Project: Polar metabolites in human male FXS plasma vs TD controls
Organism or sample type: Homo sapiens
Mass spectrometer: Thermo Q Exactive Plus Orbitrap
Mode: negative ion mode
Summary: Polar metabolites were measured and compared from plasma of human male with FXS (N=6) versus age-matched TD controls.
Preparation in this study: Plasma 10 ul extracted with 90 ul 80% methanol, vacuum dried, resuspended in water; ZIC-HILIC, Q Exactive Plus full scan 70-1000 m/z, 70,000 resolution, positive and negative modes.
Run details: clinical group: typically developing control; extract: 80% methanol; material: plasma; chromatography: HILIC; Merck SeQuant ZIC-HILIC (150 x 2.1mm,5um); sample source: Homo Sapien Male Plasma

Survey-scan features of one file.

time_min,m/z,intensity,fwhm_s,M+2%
7.34,258.733,5.0e6,9,-
7.34,304.680,3.6e6,5,70
7.34,302.683,2.5e6,5,-
7.34,220.776,2.0e6,6,-
7.34,256.735,1.6e6,9,-
7.34,264.726,1.3e6,9,-
7.34,294.992,1.2e6,10,54
7.34,308.676,1.1e6,7,26
7.36,214.783,1.6e7,10,92
7.36,212.785,7.3e6,10,-
7.36,218.778,6.7e6,10,-
7.36,96.968,1.2e6,6,-
7.39,170.832,4.1e7,9,79
7.39,168.835,2.7e7,9,-
7.39,174.828,1.2e7,9,-
7.39,78.918,6.5e6,10,-
7.39,176.825,3.0e6,9,-
7.39,149.044,1.9e6,9,-
7.41,246.947,9.9e5,8,100
7.41,252.884,9.1e5,9,-
7.42,254.882,9.2e5,9,-
7.44,260.998,1.4e6,6,89
7.44,165.040,1.2e6,17,-
7.48,179.055,4.2e6,16,2
7.48,96.968,2.3e6,14,-
7.48,209.934,9.5e5,14,-
7.51,210.931,3.7e6,14,-
7.53,217.048,2.8e7,13,34
7.53,181.071,5.7e6,14,-
7.53,232.924,4.8e6,10,-
7.53,285.046,4.3e6,10,3
7.53,130.888,3.9e6,9,40
7.53,128.891,3.5e6,6,-
7.53,92.927,1.7e6,4,-
7.53,288.909,1.6e6,10,-
7.53,330.919,1.1e6,9,37
7.53,258.921,1.0e6,9,-
7.53,312.909,1.0e6,10,43
7.53,286.912,3.8e6,10,-
7.53,406.903,1.2e6,9,13
7.53,284.049,9.5e5,10,-
7.55,208.934,9.0e6,14,-
7.58,128.034,3.4e6,29,-
7.58,117.018,2.8e6,19,12
7.58,133.013,2.5e6,7,-
7.60,129.018,9.9e5,11,-
7.63,106.040,8.1e6,33,-
7.63,95.979,1.0e6,9,-
7.65,132.056,2.2e6,10,-
7.65,145.051,1.8e6,24,-
7.65,109.039,1.8e6,10,-
7.65,83.024,1.1e6,24,-
7.65,148.051,1.1e6,14,-
7.65,157.051,1.1e6,24,-
7.65,118.040,9.9e5,9,-
7.65,133.050,9.5e5,9,-
7.65,130.040,9.4e5,9,-
7.65,120.056,9.2e5,9,-
7.65,122.035,9.0e5,26,-
7.67,76.969,5.8e6,7,-
7.67,75.007,9.8e5,21,-
7.72,94.979,2.3e7,7,-
7.72,134.046,6.1e6,6,-
7.72,132.056,1.3e6,6,-
7.73,293.011,1.6e6,10,39
7.74,215.032,4.9e7,19,35
7.74,89.023,4.8e6,29,-
7.77,87.007,1.1e6,16,-
7.79,134.046,6.3e6,27,-
7.82,133.013,1.5e6,11,-
7.82,74.023,1.1e6,14,-
7.84,118.050,1.4e7,13,-
7.84,113.023,4.9e6,7,-
7.84,107.035,4.2e6,26,-
7.84,298.115,3.2e6,13,-
7.84,132.056,1.9e6,9,-
7.84,95.979,1.6e6,11,-
7.84,96.976,9.9e5,9,-
7.86,143.034,1.3e6,7,-
7.86,87.007,1.3e6,6,-
7.89,154.061,5.7e7,14,-
7.89,109.040,1.9e6,4,3
7.89,130.050,1.2e6,7,-
7.91,165.040,3.6e6,11,-
7.91,160.081,1.6e6,14,-
7.91,93.045,1.1e6,13,-
7.93,85.028,1.9e6,17,-
7.93,133.013,1.8e6,10,-
7.93,334.126,9.9e5,14,2
7.96,94.979,3.3e7,37,-
7.96,89.023,6.1e6,13,-
7.96,101.023,3.7e6,18,-
7.96,87.007,1.1e6,6,-
7.98,172.957,2.4e6,35,-
7.98,130.050,1.8e6,9,-
7.98,95.979,1.7e6,9,-
7.98,154.946,9.5e5,27,-
7.98,130.061,9.3e5,11,-
8.00,96.976,9.4e5,6,-
8.03,89.023,6.3e6,6,-
8.03,179.055,4.6e6,23,-
8.03,127.050,1.9e6,4,-
8.03,192.087,1.8e6,28,-
8.03,87.007,1.3e6,14,-
8.03,119.034,1.2e6,28,-
8.03,366.109,5.0e6,14,-
8.05,367.106,2.1e7,14,3
8.05,88.039,1.8e7,14,-
8.05,113.023,7.5e6,17,-
8.05,71.012,4.2e6,26,-
8.05,143.034,2.0e6,10,-
8.05,307.115,1.6e6,11,2
8.05,547.169,1.3e6,13,6
8.05,237.124,1.0e6,35,-
8.06,361.008,1.3e6,17,-
8.08,76.969,8.5e6,18,-
8.10,94.979,3.1e7,6,-
8.10,101.023,4.1e6,9,-
8.10,131.034,2.2e6,41,-
8.10,237.091,1.0e6,16,-
8.12,161.045,8.2e6,41,-
8.12,195.050,8.1e6,17,-
8.12,125.023,1.6e6,72,-
8.12,133.013,1.6e6,6,-
8.12,75.007,9.9e5,24,-
8.13,325.126,5.1e6,12,-
8.15,106.040,8.0e6,6,3
8.15,107.035,5.4e6,7,-
8.15,126.002,2.9e6,4,-
8.15,132.056,2.0e6,4,-
8.15,83.024,1.2e6,6,-
8.15,96.976,1.1e6,9,-
8.15,121.051,1.1e6,7,-
8.15,157.051,1.1e6,6,-
8.15,91.029,1.0e6,4,-
8.15,118.040,9.4e5,7,-
8.15,122.035,9.3e5,6,-
8.15,313.113,1.0e6,11,-
8.17,145.061,8.5e7,16,-
8.19,124.006,6.6e7,14,1
8.19,79.956,1.9e6,14,-
8.24,128.034,9.3e6,17,-
8.24,319.027,1.4e6,15,7
8.26,134.046,6.1e6,10,-
8.26,113.034,9.2e5,7,-
8.27,487.179,1.8e6,9,5
8.29,131.045,4.9e6,10,-
8.29,466.124,6.8e6,7,3
8.34,215.067,4.5e7,7,1
8.34,133.013,2.7e6,13,-
8.34,341.109,2.3e6,11,3
8.34,557.184,2.2e6,4,6
8.34,311.169,1.1e6,7,-
8.34,96.976,1.0e6,7,-
8.34,325.185,9.9e5,10,-
8.36,76.969,7.5e6,10,-
8.36,95.979,1.5e6,30,-
8.36,342.998,1.3e6,4,-
8.36,132.029,1.1e6,14,-
8.36,315.042,9.5e5,6,-
8.38,90.970,9.1e5,6,-
8.41,134.046,5.8e6,4,-
8.43,107.035,5.4e6,10,-
8.43,83.024,1.9e6,10,-
8.43,344.006,3.4e6,12,-
8.45,106.040,9.9e6,10,3
8.45,132.056,1.9e6,11,-
8.45,156.022,1.3e6,6,-
8.45,121.051,1.2e6,11,-
8.45,91.029,1.1e6,7,-
8.45,148.051,9.9e5,11,-
8.48,145.051,2.2e6,11,-
8.48,131.034,1.5e6,70,-
8.48,157.051,1.3e6,7,-
8.48,118.040,1.1e6,11,-
8.48,171.067,9.3e5,6,-
8.50,90.970,2.3e6,8,-
8.50,291.070,2.0e6,14,-
8.51,329.030,2.8e8,14,-
8.51,331.035,4.7e6,14,-
8.51,331.026,1.5e6,14,-
8.51,291.097,1.4e6,12,-
8.51,384.988,1.1e6,13,-
8.52,164.011,1.5e8,11,-
8.52,659.069,6.1e7,10,-
8.52,292.087,3.1e7,16,-
8.52,494.050,9.9e6,8,-
8.52,721.070,4.4e6,11,6
8.52,166.007,3.8e6,11,-
8.52,661.072,3.3e6,10,71
8.52,697.016,3.1e6,8,8
8.52,651.081,1.2e6,8,-
8.52,164.509,9.8e5,14,-
8.53,291.101,1.9e6,17,-
8.55,659.570,3.7e6,8,-
8.55,989.107,2.5e6,10,15
8.55,73.231,1.9e6,11,-
8.55,824.088,1.4e6,8,-
8.55,273.073,1.9e6,16,-
8.57,291.084,2.8e8,16,-
8.57,330.034,2.9e7,14,-
8.57,660.072,1.4e7,10,-
8.57,313.053,1.4e7,13,14
8.57,293.088,4.9e6,16,-
8.57,156.022,4.0e6,11,-
8.57,284.033,2.8e6,11,-
8.57,74.023,2.2e6,6,-
8.57,329.010,2.0e6,13,-
8.57,247.093,1.8e6,14,-
8.57,486.061,1.3e6,8,-
8.57,164.004,1.2e6,10,-
8.57,165.009,1.0e6,13,-
8.58,333.023,6.0e6,14,-
8.58,643.091,5.8e6,10,-
8.59,145.037,9.7e5,13,-
8.62,104.034,1.1e6,7,-
8.62,351.013,1.2e6,20,-
8.64,76.969,5.9e6,6,-
8.64,134.046,5.6e6,14,-
8.64,74.023,2.6e6,8,-
8.64,109.039,1.4e6,8,-
8.64,132.056,9.9e5,8,-
8.67,146.045,3.5e6,10,-
8.69,174.040,1.2e6,10,-
8.71,128.034,2.5e6,6,-
8.74,106.040,7.6e6,6,-
8.74,107.035,5.2e6,6,-
8.74,161.045,4.1e6,10,-
8.74,89.023,3.0e6,14,-
8.74,645.080,2.7e6,10,7
8.74,145.051,2.5e6,9,-
8.74,109.040,2.1e6,4,-
8.74,83.024,1.4e6,9,-
8.74,122.035,9.6e5,10,-
8.74,91.029,9.4e5,10,-
8.76,315.057,1.0e6,17,-
8.76,315.061,1.2e6,15,-
8.78,166.021,7.9e6,11,-
8.78,175.994,2.1e6,7,-
8.78,131.081,1.3e6,9,-
8.79,631.091,3.1e6,7,6
8.81,315.042,1.8e8,15,2
8.81,95.979,1.0e6,6,-
8.81,101.023,9.2e5,7,-
8.81,352.997,1.1e7,13,53
8.81,356.992,4.0e6,13,4
8.83,176.992,1.1e6,13,-
8.85,76.969,5.8e6,13,-
8.85,315.026,1.2e6,14,-
8.88,94.979,2.4e7,9,-
8.88,134.046,6.0e6,11,-
8.93,161.045,3.9e6,10,-
8.95,147.029,1.1e6,6,-
8.97,129.018,1.2e6,7,-
9.00,343.995,1.3e7,10,2
9.00,172.957,3.7e6,6,-
9.00,190.035,2.2e6,10,-
9.00,154.946,1.4e6,6,-
9.00,112.039,1.2e6,10,-
9.05,260.024,1.8e6,9,6
9.05,274.105,9.4e5,10,-
9.07,154.946,2.7e6,4,-
9.07,296.038,3.2e6,12,8
9.09,134.046,5.9e6,4,-
9.09,161.045,4.0e6,4,-
9.09,95.979,1.4e6,7,-
9.12,94.979,2.6e7,12,-
9.12,76.969,6.6e6,13,-
9.12,147.029,5.8e6,23,-
9.12,101.023,1.5e6,16,-
9.17,109.039,1.4e6,14,-
9.19,132.056,1.5e6,16,-
9.21,111.008,1.0e6,25,-
9.24,94.979,2.7e7,10,-
9.24,129.018,3.9e6,23,-
9.24,191.019,3.9e6,23,2
9.24,87.007,3.5e6,26,-
9.24,95.979,1.4e6,9,-
9.29,132.056,1.2e6,7,-
9.31,145.013,7.1e6,12,1
9.31,101.023,5.4e6,13,-
9.31,239.016,4.6e6,12,9
9.36,134.046,5.6e6,7,-
9.36,95.979,1.4e6,10,-
9.41,94.979,2.6e7,12,-
9.41,76.969,6.4e6,10,-
9.43,154.946,5.7e6,22,-
9.43,132.056,1.8e6,14,-
9.53,193.035,1.2e6,19,-
9.55,76.969,6.4e6,4,-
9.60,343.995,1.5e7,3,1
9.60,315.042,1.0e7,3,2
9.60,291.084,8.1e6,3,2
9.60,329.031,7.7e6,3,-
9.60,134.046,5.7e6,10,-
9.60,164.011,2.3e6,6,-
9.60,208.934,2.0e6,19,-
9.60,215.032,1.8e6,6,-
9.60,90.970,1.5e6,6,-
9.60,210.931,9.9e5,6,-
9.60,167.020,9.2e5,6,-
9.62,94.979,2.5e7,9,-
9.65,133.013,1.6e7,14,1
9.65,115.003,2.1e6,14,-
9.67,134.046,5.6e6,4,-
9.67,179.055,2.6e6,13,3
9.67,132.056,1.9e6,7,-
9.69,76.969,6.7e6,6,-
9.69,161.045,3.9e6,36,-
9.69,109.040,1.4e6,27,-
9.69,95.979,1.4e6,6,-
9.77,94.979,2.6e7,10,-
9.79,154.946,7.3e6,13,-
9.79,134.046,5.5e6,6,-
9.81,95.979,1.5e6,14,-
9.81,310.902,1.3e6,84,-
9.81,174.954,1.2e6,88,-
9.86,232.925,4.2e6,82,-
9.91,94.979,2.6e7,14,-
9.91,135.029,2.3e6,14,-
9.93,154.946,7.3e6,6,-
9.93,134.046,5.6e6,6,-
9.93,161.045,3.6e6,12,-
9.93,109.039,1.5e6,7,-
10.03,172.957,1.8e7,86,-
10.03,154.946,7.2e6,6,-
10.03,76.969,6.4e6,10,-
10.03,134.046,5.7e6,6,-
10.03,292.892,1.8e6,83,-
10.05,173.957,1.9e6,86,-
10.05,131.035,1.1e6,7,-
10.13,109.039,1.8e6,7,-
10.15,106.040,7.7e6,19,-
10.15,132.056,2.1e6,43,-
10.15,95.979,1.3e6,7,-
10.15,121.051,1.1e6,19,-
10.15,91.029,1.0e6,23,-
10.17,94.979,2.5e7,9,-
10.17,134.046,5.3e6,12,-
10.17,131.035,1.3e6,6,-
10.22,95.979,1.2e6,6,-
10.29,148.051,1.0e6,27,-
10.32,76.969,6.0e6,7,-
10.34,134.046,5.9e6,7,-
10.37,94.979,2.5e7,10,-
10.37,154.946,6.7e6,16,-
10.37,199.969,5.8e6,13,9
10.37,161.045,3.5e6,27,-
10.39,83.024,1.9e6,30,-
10.39,131.035,1.2e6,19,-
10.39,96.976,9.7e5,120,-
10.56,76.969,6.6e6,10,-
10.56,95.979,1.4e6,9,-
10.65,106.040,9.1e6,27,3
10.65,107.035,5.6e6,40,-
10.65,161.045,3.3e6,12,-
10.65,132.056,2.4e6,23,-
10.65,109.040,2.3e6,35,-
10.65,145.051,2.2e6,29,-
10.65,131.035,1.5e6,13,-
10.65,91.029,1.2e6,27,-
10.65,121.051,1.2e6,30,-
10.65,118.040,1.1e6,14,-
10.65,122.035,1.1e6,16,-
10.65,157.051,1.0e6,16,-
10.65,134.035,1.0e6,40,-
10.65,120.056,9.1e5,29,-
10.65,163.062,9.1e5,66,-
10.68,94.979,2.6e7,6,-
10.68,134.046,5.5e6,13,-
10.73,96.959,4.1e6,4,-
10.73,88.987,2.4e6,10,-
10.75,406.903,1.6e6,6,13
10.75,135.944,1.1e6,9,-
10.80,252.915,4.1e6,13,-
10.80,131.035,1.1e6,6,-
10.82,148.051,1.1e6,35,-
10.85,96.959,8.8e7,10,5
10.85,174.937,1.3e7,10,-
10.85,109.039,2.5e6,6,-
10.85,216.909,1.2e6,12,-
10.85,121.040,1.0e6,121,-
10.87,94.979,1.9e7,9,-
10.87,194.927,9.8e6,9,-
10.87,196.923,9.2e5,9,-
10.92,89.023,2.0e6,6,-
10.92,128.034,1.3e6,16,-
10.97,372.971,1.0e6,4,4
10.99,191.019,4.3e7,10,1
10.99,111.008,6.2e6,12,-
10.99,134.046,5.7e6,10,-
10.99,173.008,5.5e6,13,1
10.99,129.018,4.4e6,10,-
10.99,85.028,1.9e6,14,-
10.99,87.007,9.0e5,4,-
11.02,109.040,1.4e6,7,-
11.04,94.979,2.1e7,6,-
11.09,109.039,1.6e6,4,-
11.11,94.979,2.3e7,9,-
11.11,95.979,1.2e6,12,-
